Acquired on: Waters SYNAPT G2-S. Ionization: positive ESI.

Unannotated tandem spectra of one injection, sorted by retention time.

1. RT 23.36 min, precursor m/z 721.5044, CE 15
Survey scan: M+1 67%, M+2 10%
112.8960 100
166.0805 28
315.7816 23
395.0617 30
400.8308 25
460.4575 22
499.7943 21
703.1449 24
705.4506 29
721.5090 80

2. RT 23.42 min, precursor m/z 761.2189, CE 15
147.0655 61
207.0336 37
281.0468 53
281.0534 58
282.0493 52
283.0475 76
341.0188 48
342.0186 32
343.0166 100
355.0707 39

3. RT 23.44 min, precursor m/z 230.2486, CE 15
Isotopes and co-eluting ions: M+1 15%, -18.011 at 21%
145.0736 100
147.0693 48
149.0117 68
164.1458 58
188.0921 47
189.0750 77
199.0312 95
201.0970 70
212.2268 47
213.1288 83

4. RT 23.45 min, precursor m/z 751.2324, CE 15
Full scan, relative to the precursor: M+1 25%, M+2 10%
112.8970 100
142.1260 52
176.8713 46
190.1245 53
276.8551 43
279.7179 70
331.1696 53
356.6868 63
474.3762 78
552.3351 44

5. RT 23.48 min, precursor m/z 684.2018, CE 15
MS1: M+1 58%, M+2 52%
207.0334 46
221.0841 41
266.9989 27
281.0497 27
341.0172 100
342.0192 30
343.0147 28
355.0711 32
429.0874 50
430.0893 26

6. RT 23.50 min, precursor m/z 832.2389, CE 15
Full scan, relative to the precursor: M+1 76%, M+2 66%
147.0677 20
207.0318 17
221.0830 35
266.9991 35
281.0522 86
282.0501 20
326.9661 19
341.0183 30
355.0696 100
356.0696 41

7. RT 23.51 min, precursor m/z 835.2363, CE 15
207.0311 33
221.0833 52
281.0537 46
282.0527 40
283.0515 31
328.9614 32
342.0231 28
355.0698 100
356.0708 61
357.0678 72

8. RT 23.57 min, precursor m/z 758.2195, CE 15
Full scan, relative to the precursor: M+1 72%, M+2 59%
147.0667 24
207.0320 15
221.0844 24
281.0511 100
282.0522 25
341.0178 47
342.0189 13
355.0729 15
429.0898 11
758.2185 13

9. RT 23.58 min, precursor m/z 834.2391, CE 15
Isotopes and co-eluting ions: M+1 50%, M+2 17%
147.0661 41
207.0307 26
221.0833 85
281.0508 75
282.0518 52
341.0180 23
343.0135 23
355.0688 100
356.0713 59
357.0672 45

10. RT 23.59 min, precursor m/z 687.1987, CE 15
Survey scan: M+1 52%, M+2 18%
221.0842 81
266.9983 68
283.0535 55
341.0185 72
343.0145 100
356.0752 50
357.0651 77
429.0841 53
430.0849 56
431.0824 57

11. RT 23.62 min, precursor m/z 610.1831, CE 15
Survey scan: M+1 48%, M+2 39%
147.0659 26
207.0318 13
221.0842 54
266.9984 65
268.0002 17
281.0517 64
282.0540 19
326.9650 14
355.0701 100
356.0733 31

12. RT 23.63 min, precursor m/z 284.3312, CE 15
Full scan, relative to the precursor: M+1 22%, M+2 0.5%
123.0783 3
145.0884 3
178.8718 5
187.0863 3
210.0958 3
228.1051 3
228.1244 3
250.9698 5
281.2484 3
284.3316 100

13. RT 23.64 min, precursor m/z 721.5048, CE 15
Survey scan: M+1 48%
114.8939 30
210.1812 36
250.8426 31
312.8679 35
364.1843 100
380.3153 51
410.4326 32
690.1350 67
697.4200 30
721.5024 36

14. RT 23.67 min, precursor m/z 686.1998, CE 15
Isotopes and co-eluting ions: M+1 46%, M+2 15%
207.0342 53
221.0857 46
281.0513 36
341.0176 100
342.0190 73
343.0094 32
343.0183 64
357.0667 34
429.0873 31
431.0907 27

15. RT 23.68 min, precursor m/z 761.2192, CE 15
147.0667 27
221.0857 43
267.0012 22
281.0519 100
282.0521 77
283.0495 90
341.0189 37
343.0104 33
357.0656 23
761.2203 19

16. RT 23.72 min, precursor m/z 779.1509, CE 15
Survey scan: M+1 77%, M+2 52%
312.8306 7
420.4913 6
490.5058 7
509.4391 10
524.4755 6
535.4741 8
556.6636 9
639.4977 6
777.5291 8
779.1519 100

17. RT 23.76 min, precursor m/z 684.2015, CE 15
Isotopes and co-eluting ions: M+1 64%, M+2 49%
147.0652 24
207.0325 42
221.0847 44
266.9994 28
281.0516 26
341.0175 100
342.0181 32
343.0149 21
429.0878 50
430.0892 19

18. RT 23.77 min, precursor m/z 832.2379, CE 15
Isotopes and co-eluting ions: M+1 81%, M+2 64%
147.0663 19
221.0845 35
266.9991 29
281.0517 86
282.0527 17
341.0186 27
355.0697 100
356.0716 26
400.9815 17
832.2288 18

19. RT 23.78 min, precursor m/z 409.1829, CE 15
137.1060 25
176.1170 30
180.8701 22
209.0139 26
257.0883 21
311.2856 34
327.0769 26
369.1238 22
391.3640 22
409.1841 100

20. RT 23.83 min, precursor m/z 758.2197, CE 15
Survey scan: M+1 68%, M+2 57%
147.0648 16
207.0331 20
221.0855 37
281.0510 100
282.0522 26
326.9661 14
341.0174 45
355.0678 17
415.0360 17
429.0875 12

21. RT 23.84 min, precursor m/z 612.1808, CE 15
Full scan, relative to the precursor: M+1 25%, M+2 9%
221.0852 96
223.0840 55
266.9973 61
268.9954 58
281.0534 100
282.0516 41
355.0693 74
356.0691 96
357.0667 97
402.9784 40

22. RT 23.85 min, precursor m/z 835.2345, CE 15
147.0676 56
221.0826 100
266.9994 38
281.0506 74
282.0522 71
283.0480 46
355.0695 45
355.0778 48
356.0696 92
357.0710 45

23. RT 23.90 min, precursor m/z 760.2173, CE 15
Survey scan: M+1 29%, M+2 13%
147.0661 29
207.0303 26
221.0845 29
281.0502 100
281.0566 33
282.0524 66
283.0509 22
341.0175 54
342.0176 30
343.0155 22

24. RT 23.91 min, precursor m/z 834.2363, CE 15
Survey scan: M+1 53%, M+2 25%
221.0861 33
222.0863 18
266.9968 31
268.0004 18
281.0507 58
282.0533 40
355.0702 100
356.0694 60
357.0622 23
357.0705 19

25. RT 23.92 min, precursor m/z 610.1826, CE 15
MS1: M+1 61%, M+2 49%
147.0654 18
221.0852 42
266.9992 78
268.0000 23
281.0504 41
282.0482 13
355.0685 100
356.0705 28
357.0667 11
400.9827 27

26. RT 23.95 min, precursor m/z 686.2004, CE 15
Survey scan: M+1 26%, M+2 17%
207.0324 65
221.0847 67
267.0002 30
341.0177 100
342.0164 61
343.0169 63
355.0702 31
357.0665 38
430.0887 49
431.0848 44

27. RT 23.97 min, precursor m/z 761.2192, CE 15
147.0662 38
221.0868 24
281.0514 100
282.0506 29
282.9523 44
283.0504 44
284.0518 22
341.0170 33
342.0208 25
343.0154 53

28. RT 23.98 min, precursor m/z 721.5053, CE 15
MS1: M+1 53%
112.8965 39
114.8931 30
135.1092 27
162.9535 100
173.8212 24
209.0105 19
289.2136 20
372.7720 20
418.6625 21
513.3261 20

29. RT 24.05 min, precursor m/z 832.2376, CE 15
147.0662 23
221.0847 60
266.9987 29
281.0512 81
282.0542 26
341.0186 22
355.0695 100
356.0742 22
357.0668 28
832.2439 15

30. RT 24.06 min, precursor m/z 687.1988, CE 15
147.0655 71
221.0819 95
268.9949 60
283.0490 85
326.9906 54
341.0136 55
342.0180 100
343.0148 67
343.0233 57
357.0672 77

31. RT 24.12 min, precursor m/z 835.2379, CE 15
221.0829 58
222.0850 24
281.0494 92
283.0483 27
327.9668 24
355.0685 71
356.0692 100
357.0656 78
357.0750 33
358.0657 33

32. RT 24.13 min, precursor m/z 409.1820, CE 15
114.8961 15
135.1148 8
157.0977 13
161.1188 9
179.1167 15
215.1563 11
239.1796 10
268.2656 13
308.9585 14
409.1834 100

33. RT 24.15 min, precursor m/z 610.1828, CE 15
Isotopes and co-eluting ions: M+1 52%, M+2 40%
147.0659 28
221.0851 46
266.9979 61
267.9999 15
281.0505 41
326.9665 16
355.0689 100
356.0695 21
357.0717 21
400.9819 17

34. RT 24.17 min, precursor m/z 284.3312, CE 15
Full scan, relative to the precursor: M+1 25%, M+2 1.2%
119.0841 3
178.9624 3
197.1068 5
228.1422 3
238.2181 64
250.9666 3
267.0166 3
268.0190 4
269.3065 3
284.3306 100

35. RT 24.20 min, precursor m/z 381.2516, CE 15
110.0982 47
180.0858 100
199.0743 63
203.0314 51
240.2306 88
257.9728 47
301.2665 46
311.2686 86
324.3254 61
368.3878 61

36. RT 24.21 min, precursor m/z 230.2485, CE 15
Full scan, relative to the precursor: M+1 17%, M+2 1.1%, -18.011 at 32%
143.0845 98
144.0790 47
149.0824 51
158.0940 55
161.0772 61
177.1012 59
179.0822 57
181.0707 41
189.1149 100
212.2362 59

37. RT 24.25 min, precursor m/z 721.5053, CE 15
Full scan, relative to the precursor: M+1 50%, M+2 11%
109.1031 74
114.8927 100
236.1492 100
277.1036 76
372.6612 61
391.1759 89
598.9101 67
681.0759 96
686.8477 63
721.4967 80

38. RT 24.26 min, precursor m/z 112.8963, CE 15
104.6407 20
104.8297 100

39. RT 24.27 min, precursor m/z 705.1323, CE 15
112.8963 27
169.1407 15
204.0855 13
382.9261 11
450.8430 12
572.2573 10
574.8885 12
597.9642 10
643.6495 13
705.1319 100

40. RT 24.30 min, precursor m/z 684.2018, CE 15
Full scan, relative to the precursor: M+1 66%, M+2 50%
207.0326 26
221.0846 33
266.9976 24
281.0496 23
341.0182 100
342.0189 33
343.0143 18
355.0665 20
429.0857 42
430.0872 20

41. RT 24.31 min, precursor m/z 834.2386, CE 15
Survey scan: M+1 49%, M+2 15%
147.0659 31
221.0853 52
222.0872 34
266.9961 30
281.0517 100
282.0511 30
355.0704 50
355.0772 35
356.0698 70
357.0692 56

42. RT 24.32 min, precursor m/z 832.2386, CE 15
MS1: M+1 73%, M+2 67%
147.0663 21
207.0329 34
221.0844 47
266.9996 28
281.0506 68
282.0514 20
341.0180 31
355.0695 100
356.0691 37
415.0328 18

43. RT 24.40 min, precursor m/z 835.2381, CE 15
221.0834 83
266.9993 50
281.0478 89
283.0477 68
355.0665 100
356.0647 58
356.0745 54
357.0626 61
357.0744 54
417.0360 48

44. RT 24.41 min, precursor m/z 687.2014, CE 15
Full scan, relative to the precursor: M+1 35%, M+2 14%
207.0343 45
209.0326 36
222.0863 41
281.0500 39
341.0168 70
342.0219 39
343.0124 100
356.0740 33
357.0698 69
431.0868 71

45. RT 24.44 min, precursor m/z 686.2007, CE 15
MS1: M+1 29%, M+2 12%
147.0643 33
207.0320 41
221.0834 58
222.0840 31
341.0174 100
342.0150 61
343.0165 79
356.0715 28
430.0906 29
431.0838 43

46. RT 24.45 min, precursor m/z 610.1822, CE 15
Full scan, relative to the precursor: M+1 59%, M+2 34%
147.0665 27
221.0834 50
266.9990 69
268.9960 14
281.0522 57
326.9626 14
355.0709 100
356.0706 33
357.0682 17
400.9842 17

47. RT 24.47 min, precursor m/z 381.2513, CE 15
233.1632 67
233.9178 100
235.1327 69
240.2352 88
314.2360 60
324.3291 54
325.3242 69
326.9889 59
340.7772 62
342.0194 98

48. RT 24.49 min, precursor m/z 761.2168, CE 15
147.0666 44
207.0306 39
221.0879 26
266.9982 34
281.0525 100
282.0493 54
283.0507 42
341.0165 54
343.0150 54
357.0655 28

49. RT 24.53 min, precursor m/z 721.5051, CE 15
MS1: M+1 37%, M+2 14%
114.8918 19
220.9150 14
324.7610 18
340.6867 27
438.8711 14
440.9393 14
510.9608 23
658.1935 15
679.4556 23
721.5099 100

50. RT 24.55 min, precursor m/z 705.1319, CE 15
244.8695 8
257.2164 8
313.2692 10
400.8874 7
466.3672 7
490.2700 7
691.2108 7
703.4119 8
705.1240 100
705.1393 30

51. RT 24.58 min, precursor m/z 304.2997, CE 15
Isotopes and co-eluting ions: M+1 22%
142.9911 4
182.9571 2
189.0989 2
199.1385 2
212.2378 100
213.2410 13
230.0623 5
262.1800 6
290.1842 2
304.2989 98

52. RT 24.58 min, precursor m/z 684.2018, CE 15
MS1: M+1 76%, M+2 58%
207.0321 46
221.0846 45
266.9980 28
281.0516 26
341.0177 100
342.0175 42
343.0166 19
355.0702 39
429.0890 61
430.0863 19

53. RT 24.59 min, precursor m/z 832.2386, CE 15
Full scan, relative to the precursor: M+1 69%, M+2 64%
147.0667 22
207.0329 21
221.0843 37
266.9999 28
281.0512 78
282.0512 12
326.9685 15
341.0161 23
355.0700 100
356.0708 29

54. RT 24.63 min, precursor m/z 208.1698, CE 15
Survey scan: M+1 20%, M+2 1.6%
162.0910 19
165.1148 5
176.1038 8
176.1103 8
177.1163 10
178.1225 38
192.1389 100
193.1458 57
193.1693 5
208.1695 87

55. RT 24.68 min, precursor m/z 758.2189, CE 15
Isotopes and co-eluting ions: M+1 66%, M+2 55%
147.0663 36
207.0315 20
221.0844 27
281.0517 100
282.0521 33
341.0172 60
355.0671 17
415.0355 19
503.1036 16
758.2161 17

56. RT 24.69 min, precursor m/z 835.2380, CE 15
221.0848 100
266.9985 51
281.0507 98
282.0577 45
283.0486 46
343.0164 43
355.0685 82
356.0687 85
357.0624 34
357.0717 57

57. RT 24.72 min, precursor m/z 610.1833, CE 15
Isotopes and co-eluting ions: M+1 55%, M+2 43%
147.0687 11
221.0850 40
267.0003 65
268.0002 12
281.0504 44
282.0501 11
355.0699 100
356.0689 21
357.0703 15
400.9838 27

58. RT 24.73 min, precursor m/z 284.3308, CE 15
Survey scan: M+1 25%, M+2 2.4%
114.1198 19
133.0219 50
141.0713 3
162.0217 3
178.9650 5
215.1177 4
242.1469 4
250.9741 7
267.0177 4
284.3310 100

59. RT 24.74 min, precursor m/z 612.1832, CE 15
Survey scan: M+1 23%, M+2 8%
222.0850 52
223.0836 49
266.9976 34
268.9928 46
269.0016 39
281.0541 47
355.0700 100
356.0703 64
357.0661 86
357.0746 39

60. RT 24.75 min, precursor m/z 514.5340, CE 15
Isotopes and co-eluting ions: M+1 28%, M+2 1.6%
112.8960 4
226.2523 3
240.2673 21
240.2740 4
241.2738 14
268.3117 3
422.4748 36
423.4740 10
424.4788 4
514.5330 100

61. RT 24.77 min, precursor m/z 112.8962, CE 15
100.0467 70
101.5672 73
103.2904 63
103.7150 90
104.8936 90
105.7413 53
105.9429 50
109.5724 100

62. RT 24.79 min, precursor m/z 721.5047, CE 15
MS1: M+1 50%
112.8989 81
114.8954 100
154.1235 66
176.8775 87
236.8869 43
259.1671 85
379.2231 45
515.0037 42
534.8037 42
721.5015 66

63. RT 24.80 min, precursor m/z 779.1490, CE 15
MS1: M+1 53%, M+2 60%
112.8964 10
168.8493 7
240.8602 6
367.1935 8
405.8660 7
476.8589 8
488.3688 7
509.4713 7
612.0182 10
779.1521 100

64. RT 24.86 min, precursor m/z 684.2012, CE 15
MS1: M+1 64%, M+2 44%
147.0664 34
207.0327 33
221.0834 35
266.9995 27
281.0529 18
341.0177 100
342.0176 21
355.0700 30
429.0878 44
430.0894 20

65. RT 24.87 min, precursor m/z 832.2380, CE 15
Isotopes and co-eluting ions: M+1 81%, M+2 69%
147.0658 27
207.0326 31
221.0842 49
266.9993 37
281.0506 66
326.9662 17
341.0175 24
355.0695 100
356.0716 32
357.0686 20

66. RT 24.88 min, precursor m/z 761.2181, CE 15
147.0667 35
221.0849 31
222.0837 29
281.0508 100
281.0566 36
282.0511 76
283.0471 70
341.0170 33
343.0189 42
761.2189 24

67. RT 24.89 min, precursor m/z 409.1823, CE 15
112.8950 26
145.0881 17
161.1352 29
206.1544 20
264.9183 20
276.8213 17
327.0754 39
386.2111 20
390.2709 57
409.1785 100

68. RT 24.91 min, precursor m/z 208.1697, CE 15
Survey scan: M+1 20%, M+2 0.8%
148.0761 4
162.0928 15
163.0984 10
176.1070 15
177.1154 13
178.1228 48
192.1387 100
193.1449 51
194.1475 4
208.1697 72

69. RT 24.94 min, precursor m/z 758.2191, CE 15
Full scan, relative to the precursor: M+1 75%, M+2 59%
147.0657 30
207.0326 21
221.0850 27
281.0514 100
282.0515 29
326.9649 23
341.0166 58
342.0183 13
415.0356 17
429.0865 20

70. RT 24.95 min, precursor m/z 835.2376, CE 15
147.0677 32
207.0332 33
221.0858 46
223.0824 44
281.0520 92
282.0521 45
355.0696 100
356.0662 48
357.0629 46
357.0709 46

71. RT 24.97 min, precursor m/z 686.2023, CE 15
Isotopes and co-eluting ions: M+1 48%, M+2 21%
147.0670 31
207.0312 34
221.0839 58
266.9987 42
267.9993 41
281.0550 29
341.0171 78
342.0182 86
343.0151 100
431.0848 30
